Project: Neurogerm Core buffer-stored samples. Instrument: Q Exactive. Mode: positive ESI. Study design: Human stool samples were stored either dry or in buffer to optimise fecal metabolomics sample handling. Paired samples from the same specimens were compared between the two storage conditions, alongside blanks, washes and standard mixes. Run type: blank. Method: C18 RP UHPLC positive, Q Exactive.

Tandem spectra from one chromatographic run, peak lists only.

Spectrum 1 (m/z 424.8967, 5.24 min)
90.9766; 1000
220.9348; 597
288.9215; 269

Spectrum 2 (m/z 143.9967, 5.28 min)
56.9652; 127
70.0128; 124
79.0180; 1000
84.9598; 108
88.0232; 636
121.9661; 143
122.0192; 81

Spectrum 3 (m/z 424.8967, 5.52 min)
90.9766; 1000
220.9346; 623
288.9206; 330

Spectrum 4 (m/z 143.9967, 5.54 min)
56.9652; 120
70.0128; 118
79.0180; 1000
84.9598; 113
88.0232; 663
121.9662; 179
122.0193; 69

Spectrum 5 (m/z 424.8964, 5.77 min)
90.9766; 1000
220.9344; 567
288.9210; 354

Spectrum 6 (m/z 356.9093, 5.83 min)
90.9767; 1000
220.9346; 605
288.9215; 284

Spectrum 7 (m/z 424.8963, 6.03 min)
90.9766; 1000
220.9349; 677
288.9219; 303

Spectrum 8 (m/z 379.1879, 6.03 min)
63.0951; 21
80.8761; 21
88.8793; 20
90.9766; 122
107.9667; 48
158.9642; 30
166.0229; 26
272.9650; 28
295.1590; 32
379.1878; 1000

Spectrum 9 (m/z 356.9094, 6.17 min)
90.9767; 1000
220.9348; 674
288.9213; 258

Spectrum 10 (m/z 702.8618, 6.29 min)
90.9767; 607
158.9640; 562
226.9514; 1000
362.9291; 62
458.9018; 52

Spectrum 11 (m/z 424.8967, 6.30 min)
90.9767; 1000
220.9346; 660
288.9214; 352

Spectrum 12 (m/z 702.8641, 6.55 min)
90.9766; 432
158.9642; 496
188.8409; 47
226.9516; 1000
362.9266; 159

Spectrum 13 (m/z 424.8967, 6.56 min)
90.9767; 1000
220.9346; 698
288.9215; 382

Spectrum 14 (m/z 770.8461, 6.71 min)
90.9766; 503
108.0690; 43
158.9642; 765
160.0373; 46
210.9525; 42
226.9516; 1000
226.9729; 78
348.9920; 49
480.4795; 51

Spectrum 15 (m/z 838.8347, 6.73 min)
90.9764; 478
102.1167; 52
158.9641; 570
226.9514; 1000
287.1555; 65
362.9275; 240
430.9151; 67

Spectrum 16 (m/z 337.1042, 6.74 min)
76.9333; 36
80.9479; 175
90.9766; 175
138.1299; 42
173.8939; 48
250.9364; 40
337.1045; 1000

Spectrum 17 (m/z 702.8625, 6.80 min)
90.9766; 542
158.9641; 635
226.9515; 1000
362.9246; 135

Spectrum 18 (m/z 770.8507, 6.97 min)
90.9767; 552
158.9641; 600
226.9518; 1000
362.9264; 178

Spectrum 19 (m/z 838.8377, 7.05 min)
90.9766; 501
158.9638; 521
226.9514; 1000
362.9258; 177
430.9133; 47
647.6902; 43

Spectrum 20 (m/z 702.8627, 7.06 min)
90.9766; 558
158.9642; 652
226.9516; 1000
362.9258; 107

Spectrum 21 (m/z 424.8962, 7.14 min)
90.9766; 1000
220.9350; 700
288.9210; 358

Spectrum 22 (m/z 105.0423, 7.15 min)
58.0656; 222
60.9581; 289
64.0161; 1000
81.0145; 145
90.0195; 53
95.0494; 44
105.0447; 505

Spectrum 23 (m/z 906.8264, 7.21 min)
59.0905; 46
90.9766; 683
102.8522; 48
158.9641; 587
159.1666; 64
226.9520; 1000
231.0020; 46
362.9282; 208
430.9136; 93
514.6230; 59

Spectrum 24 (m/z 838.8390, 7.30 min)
90.9765; 487
158.9641; 563
226.9515; 1000
362.9270; 214
430.9128; 58

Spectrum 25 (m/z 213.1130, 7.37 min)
54.0473; 166
60.0448; 179
149.9399; 218
151.9395; 418
157.0262; 1000
187.1230; 301

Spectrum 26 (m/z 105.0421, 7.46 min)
58.0655; 178
60.9580; 154
64.0161; 1000
64.9277; 45
105.0447; 451

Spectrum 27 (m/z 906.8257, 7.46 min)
90.9765; 459
158.9642; 575
226.9516; 1000
362.9242; 151
430.9130; 137
613.7718; 41

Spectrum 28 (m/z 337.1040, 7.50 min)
64.9778; 87
80.9479; 224
90.9768; 142
337.1039; 1000

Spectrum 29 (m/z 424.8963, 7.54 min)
90.9766; 1000
220.9349; 634
288.9219; 358

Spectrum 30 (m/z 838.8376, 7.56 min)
90.9766; 441
158.9641; 503
226.9514; 1000
362.9270; 186
430.9142; 100

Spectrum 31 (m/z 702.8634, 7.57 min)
90.9766; 499
158.9641; 622
226.9516; 1000
294.9381; 58
362.9272; 167

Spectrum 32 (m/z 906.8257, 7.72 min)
90.9766; 449
158.9640; 498
226.9514; 1000
226.9722; 45
362.9247; 154
430.9135; 95

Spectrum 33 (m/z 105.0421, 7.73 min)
58.0656; 158
64.0161; 1000
64.9274; 41
105.0447; 399

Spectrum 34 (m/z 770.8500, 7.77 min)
90.9766; 449
158.9641; 526
226.9515; 1000
362.9265; 177
430.9159; 49

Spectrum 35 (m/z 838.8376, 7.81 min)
90.9766; 445
158.9641; 556
226.9515; 1000
362.9258; 185
430.9139; 76

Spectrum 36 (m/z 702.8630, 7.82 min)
90.9766; 492
158.9641; 602
226.9515; 1000
294.9373; 56
362.9273; 126

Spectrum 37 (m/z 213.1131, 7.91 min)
88.0758; 377
131.9297; 39
149.9404; 345
213.1135; 1000

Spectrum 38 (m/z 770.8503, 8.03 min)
90.9766; 449
158.9642; 583
226.9515; 1000
362.9270; 156
430.9142; 53

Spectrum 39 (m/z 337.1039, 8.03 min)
80.9479; 50
82.9451; 56
90.9765; 335
107.1044; 45
132.9083; 45
158.9646; 102
184.8887; 94
188.0433; 50
256.7907; 60
337.1042; 1000

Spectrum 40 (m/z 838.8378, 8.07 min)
90.9766; 352
158.9641; 477
226.9515; 1000
362.9268; 155
430.9143; 72

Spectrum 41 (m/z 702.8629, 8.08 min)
90.9766; 504
158.9641; 573
226.9515; 1000
294.9383; 51
362.9268; 157

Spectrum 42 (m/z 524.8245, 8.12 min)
81.8725; 47
86.9542; 45
168.0163; 46
184.8891; 1000
252.8756; 691
320.8633; 484

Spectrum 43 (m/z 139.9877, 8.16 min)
56.9652; 44
57.9351; 95
74.0966; 1000
98.9840; 50
113.9635; 87
114.0887; 84
116.9718; 841
121.0404; 42
139.9881; 87

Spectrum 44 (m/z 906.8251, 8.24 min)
90.9766; 437
158.9641; 610
226.9515; 1000
362.9251; 160
430.9147; 95

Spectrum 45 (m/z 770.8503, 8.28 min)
90.9766; 430
158.9641; 524
226.9516; 1000
362.9260; 141
430.9137; 57

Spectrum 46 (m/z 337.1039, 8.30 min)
54.0011; 36
64.9778; 51
68.0286; 46
90.9766; 251
158.9638; 84
184.8883; 402
193.0683; 45
200.8631; 60
296.1501; 63
337.1048; 1000

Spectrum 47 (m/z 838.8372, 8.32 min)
90.9766; 399
158.9640; 495
226.9514; 1000
362.9254; 182
430.9131; 80

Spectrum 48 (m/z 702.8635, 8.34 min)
90.9766; 513
158.9641; 632
226.9514; 1000
362.9257; 157

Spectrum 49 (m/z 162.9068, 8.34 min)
78.8991; 183
105.0332; 1000
113.9641; 216
139.9710; 183

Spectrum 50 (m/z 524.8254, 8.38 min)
184.8888; 1000
252.8761; 946
253.8767; 41
320.8632; 570
388.8503; 60

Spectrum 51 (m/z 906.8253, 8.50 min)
90.9766; 379
158.9642; 602
226.9516; 1000
362.9250; 165
430.9135; 112

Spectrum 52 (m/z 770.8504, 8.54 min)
90.9766; 508
158.9641; 620
226.9515; 1000
362.9266; 176
430.9130; 67

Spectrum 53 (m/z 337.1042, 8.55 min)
90.9765; 308
107.9800; 44
154.1403; 47
158.9645; 204
184.8890; 458
200.8638; 54
224.8810; 56
226.9520; 75
296.1498; 89
337.1047; 1000

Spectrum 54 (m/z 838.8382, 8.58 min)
90.9766; 389
158.9642; 500
226.9516; 1000
294.9384; 52
362.9268; 172
430.9139; 118

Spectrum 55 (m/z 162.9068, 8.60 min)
67.0138; 171
105.0334; 704
139.9878; 1000

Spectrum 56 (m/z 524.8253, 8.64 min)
184.8888; 1000
252.8761; 878
320.8632; 477
388.8527; 44

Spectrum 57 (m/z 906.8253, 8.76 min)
90.9765; 322
158.9640; 421
226.9514; 1000
362.9263; 124
430.9128; 99

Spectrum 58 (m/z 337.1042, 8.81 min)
67.9654; 53
89.0596; 48
90.9768; 505
101.9958; 51
158.9642; 208
184.8890; 654
200.8627; 116
224.8813; 66
296.1502; 106
337.1036; 1000

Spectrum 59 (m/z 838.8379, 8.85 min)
90.9766; 413
158.9641; 528
226.9515; 1000
362.9262; 167
430.9144; 109

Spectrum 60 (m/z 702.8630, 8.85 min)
90.9766; 467
158.9641; 531
226.9515; 1000
294.9391; 48
362.9263; 144

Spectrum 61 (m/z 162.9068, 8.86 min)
95.0205; 86
105.0332; 157
113.9633; 93
139.9880; 1000

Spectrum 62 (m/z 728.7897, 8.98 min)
57.0128; 63
59.0496; 77
79.8703; 72
129.0749; 89
144.0026; 79
184.8885; 605
252.8761; 1000
320.8631; 737
388.8513; 122
456.8361; 115

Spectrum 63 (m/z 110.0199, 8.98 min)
77.9989; 43
87.0041; 1000
88.0042; 102
96.0092; 142
97.0095; 95

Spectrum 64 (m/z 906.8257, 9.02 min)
90.9766; 392
158.9642; 462
226.9516; 1000
362.9259; 159
430.9129; 81

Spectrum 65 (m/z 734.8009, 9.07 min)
90.9766; 507
158.9642; 446
226.9516; 1000
294.9397; 45
362.9262; 138

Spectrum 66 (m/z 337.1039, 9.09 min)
68.9339; 59
90.9767; 810
129.9883; 81
158.9641; 441
184.8891; 770
200.8629; 124
226.9515; 115
296.1494; 134
332.1425; 69
337.1048; 1000

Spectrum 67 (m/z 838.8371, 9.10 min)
90.9766; 385
158.9641; 500
226.9515; 1000
294.9389; 47
362.9273; 147
430.9130; 98

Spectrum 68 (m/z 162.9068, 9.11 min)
59.0379; 47
74.0709; 69
122.0703; 81
139.9878; 1000

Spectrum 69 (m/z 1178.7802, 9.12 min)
52.8962; 64
60.9142; 51
63.0060; 49
90.9768; 258
158.9640; 441
223.2004; 63
226.9515; 1000
362.9276; 117
609.0472; 69
637.8372; 76

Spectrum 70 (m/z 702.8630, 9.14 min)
90.9766; 444
158.9641; 554
226.9515; 1000
294.9382; 46
362.9261; 130

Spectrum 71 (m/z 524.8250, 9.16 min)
184.8889; 1000
252.8760; 672
320.8635; 422

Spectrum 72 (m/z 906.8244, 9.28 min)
90.9766; 339
158.9640; 485
226.9516; 1000
362.9254; 156
430.9146; 96

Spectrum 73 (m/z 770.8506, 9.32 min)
90.9767; 437
158.9642; 507
226.9516; 1000
362.9257; 168
430.9156; 71

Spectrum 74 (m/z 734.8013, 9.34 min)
90.9766; 517
158.9644; 410
226.9516; 1000
362.9253; 55

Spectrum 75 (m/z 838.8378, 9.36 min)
90.9766; 415
158.9641; 527
226.9516; 1000
294.9376; 59
362.9258; 168
430.9151; 109

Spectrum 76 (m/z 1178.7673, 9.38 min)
90.9768; 323
158.9642; 312
217.1579; 61
226.9516; 1000
297.1250; 67
331.9752; 67
565.0387; 64
675.2167; 69
943.9261; 60
1008.4545; 69

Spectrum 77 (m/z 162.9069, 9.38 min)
122.9608; 68
139.9881; 1000

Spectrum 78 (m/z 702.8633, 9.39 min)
90.9766; 498
158.9641; 613
226.9516; 1000
294.9375; 42
362.9273; 132

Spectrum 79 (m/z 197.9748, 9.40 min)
62.9821; 1000
90.9765; 44
129.9875; 804

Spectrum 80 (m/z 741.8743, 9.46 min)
59.0497; 81
90.9768; 473
129.9876; 824
158.9644; 448
197.9752; 226
226.9520; 737
265.9622; 1000
320.9345; 58
362.9271; 73
507.5497; 62
